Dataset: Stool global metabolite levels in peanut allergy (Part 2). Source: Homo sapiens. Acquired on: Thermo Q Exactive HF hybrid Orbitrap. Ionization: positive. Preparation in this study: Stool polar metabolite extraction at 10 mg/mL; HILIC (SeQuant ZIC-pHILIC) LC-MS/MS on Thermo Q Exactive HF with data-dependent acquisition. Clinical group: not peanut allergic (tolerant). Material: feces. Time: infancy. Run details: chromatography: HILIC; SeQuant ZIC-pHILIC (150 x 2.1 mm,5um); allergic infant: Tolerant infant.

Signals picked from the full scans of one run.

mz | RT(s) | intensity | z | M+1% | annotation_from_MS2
141.036 | 469 | 1.6e6 | - | - |
339.167 | 469 | 1.5e6 | 1 | 9 |
227.166 | 469 | 1.4e6 | - | - |
354.167 | 469 | 1.3e6 | 1 | 20 | C16H24N3O6+
226.108 | 470 | 4.7e7 | - | - |
141.035 | 470 | 4.1e6 | - | - |
192.087 | 470 | 4.1e6 | 1 | 5 |
367.162 | 470 | 2.7e6 | 1 | 12 |
141.095 | 470 | 2.1e6 | 1 | 12 |
367.160 | 472 | 3.8e6 | 1 | 9 |
122.072 | 472 | 1.1e6 | - | - |
140.668 | 472 | 9.4e5 | - | - |
141.126 | 472 | 8.2e5 | - | - |
141.465 | 472 | 8.0e5 | - | - |
141.066 | 474 | 1.0e9 | 1 | 7 |
123.056 | 474 | 9.6e7 | 1 | 4 |
142.063 | 474 | 6.2e6 | 1 | 6 |
95.061 | 474 | 5.7e6 | - | - |
81.045 | 474 | 3.0e6 | - | - |
130.050 | 474 | 1.3e6 | - | - |
141.097 | 475 | 1.8e6 | 3 | 17 |
137.046 | 475 | 1.5e6 | - | - |
130.086 | 477 | 3.5e7 | 1 | 3 |
150.582 | 477 | 1.9e6 | - | - |
218.103 | 477 | 8.9e5 | 1 | 25 |
291.100 | 478 | 1.0e6 | 1 | 12 |
291.102 | 480 | 1.0e6 | 1 | 12 |
132.102 | 482 | 7.4e7 | 1 | 5 |
150.081 | 482 | 2.4e7 | 2 | 12 |
100.076 | 482 | 9.3e6 | - | - |
159.077 | 482 | 6.8e6 | 1 | 3 |
184.064 | 482 | 5.3e6 | 1 | 3 |
235.120 | 482 | 8.3e5 | - | - |
139.119 | 483 | 2.5e7 | - | - |
86.097 | 483 | 7.6e6 | - | - |
162.076 | 483 | 3.8e6 | 1 | 5 |
92.111 | 483 | 3.0e6 | - | - |
154.050 | 483 | 2.8e6 | 1 | 5 | C7H8NO3+
204.087 | 483 | 2.4e6 | - | - | C8H14NO5+
189.087 | 483 | 1.5e6 | 1 | 6 |
